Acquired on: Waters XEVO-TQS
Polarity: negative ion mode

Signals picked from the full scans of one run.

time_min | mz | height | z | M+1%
16.71 | 216.759 | 4.3e6 | - | -
16.71 | 234.620 | 4.2e6 | - | -
16.71 | 397.022 | 3.9e6 | - | -
16.71 | 198.707 | 3.9e6 | - | -
16.71 | 233.788 | 3.9e6 | - | -
16.71 | 234.556 | 3.9e6 | - | -
16.71 | 234.108 | 3.7e6 | - | -
16.71 | 284.104 | 3.7e6 | - | -
16.71 | 276.998 | 3.5e6 | - | -
16.71 | 310.413 | 3.0e6 | - | -
16.71 | 168.874 | 3.0e6 | - | -
16.71 | 168.938 | 3.0e6 | - | -
16.71 | 396.638 | 2.8e6 | - | -
16.75 | 216.567 | 4.2e6 | - | -
16.75 | 314.446 | 4.1e6 | - | -
16.75 | 396.894 | 3.7e6 | - | -
16.75 | 294.922 | 3.6e6 | - | -
16.79 | 294.858 | 4.0e6 | - | -
16.79 | 235.068 | 3.7e6 | - | -
16.79 | 140.706 | 3.7e6 | - | -
16.79 | 258.754 | 3.6e6 | - | -
16.79 | 233.916 | 3.4e6 | - | -
16.79 | 296.650 | 2.4e6 | - | -
16.84 | 315.022 | 4.4e6 | - | -
16.84 | 116.699 | 4.3e6 | - | -
16.84 | 234.684 | 3.9e6 | - | -
16.84 | 276.614 | 3.8e6 | - | -
16.84 | 276.742 | 3.6e6 | - | -
16.84 | 239.165 | 3.5e6 | - | -
16.84 | 141.282 | 3.5e6 | - | -
16.84 | 397.150 | 3.4e6 | - | -
16.84 | 234.492 | 3.3e6 | - | -
16.84 | 293.578 | 3.2e6 | - | -
16.84 | 374.682 | 2.5e6 | - | -
16.88 | 217.208 | 4.4e6 | - | -
16.88 | 216.503 | 3.5e6 | - | -
16.88 | 151.141 | 3.0e6 | - | -
16.88 | 337.299 | 2.7e6 | - | -
16.93 | 337.171 | 3.6e6 | - | -
16.97 | 336.915 | 4.2e6 | - | -
16.97 | 396.958 | 3.8e6 | - | -
16.97 | 294.794 | 3.5e6 | - | -
16.97 | 310.477 | 3.2e6 | - | -
16.97 | 308.813 | 2.6e6 | - | -
17.01 | 235.132 | 4.3e6 | - | -
17.01 | 294.730 | 3.8e6 | - | -
17.01 | 352.918 | 3.5e6 | - | -
17.01 | 257.410 | 3.5e6 | - | -
17.01 | 311.758 | 3.4e6 | - | -
17.01 | 169.258 | 3.3e6 | - | -
17.01 | 309.005 | 3.2e6 | - | -
17.01 | 241.470 | 2.9e6 | - | -
17.06 | 336.723 | 4.0e6 | - | -
17.06 | 280.775 | 4.0e6 | - | -
17.06 | 184.943 | 3.3e6 | - | -
17.10 | 137.697 | 4.3e6 | - | -
17.10 | 325.649 | 4.0e6 | - | -
17.10 | 179.437 | 4.0e6 | - | -
17.10 | 295.114 | 3.6e6 | - | -
17.10 | 220.792 | 3.5e6 | - | -
17.10 | 264.707 | 3.5e6 | - | -
17.10 | 266.564 | 3.3e6 | - | -
17.10 | 238.909 | 3.2e6 | - | -
17.10 | 265.411 | 3.1e6 | - | -
17.10 | 367.065 | 3.0e6 | - | -
17.10 | 276.550 | 2.5e6 | - | -
17.14 | 216.695 | 3.9e6 | - | -
17.14 | 284.296 | 3.8e6 | - | -
17.14 | 396.702 | 3.1e6 | - | -
17.14 | 213.238 | 3.0e6 | - | -
17.14 | 225.018 | 3.0e6 | - | -
17.14 | 311.950 | 2.9e6 | - | -
17.14 | 170.603 | 2.8e6 | - | -
17.19 | 221.177 | 4.3e6 | - | -
17.19 | 325.585 | 4.2e6 | - | -
17.19 | 213.110 | 4.0e6 | - | -
17.19 | 396.830 | 3.9e6 | - | -
17.19 | 255.937 | 3.8e6 | - | -
17.19 | 353.366 | 3.7e6 | - | -
17.19 | 281.479 | 3.4e6 | - | -
17.19 | 157.415 | 3.1e6 | - | -
17.23 | 256.001 | 4.4e6 | - | -
17.23 | 276.934 | 4.4e6 | - | -
17.23 | 284.232 | 4.2e6 | - | -
17.23 | 140.834 | 4.2e6 | - | -
17.23 | 185.263 | 4.1e6 | - | -
17.28 | 326.225 | 2.9e6 | - | -
17.32 | 212.854 | 3.1e6 | - | -
17.32 | 310.349 | 2.6e6 | - | -
17.36 | 283.784 | 4.1e6 | - | -
17.41 | 220.984 | 4.4e6 | - | -
17.41 | 283.720 | 4.1e6 | - | -
17.41 | 396.894 | 3.5e6 | - | -
17.41 | 141.282 | 3.2e6 | - | -
17.45 | 138.081 | 4.0e6 | - | -
17.45 | 256.193 | 3.9e6 | - | -
17.45 | 325.841 | 3.5e6 | - | -
17.45 | 256.065 | 3.5e6 | - | -
17.45 | 114.522 | 3.4e6 | - | -
17.45 | 142.691 | 3.3e6 | - | -
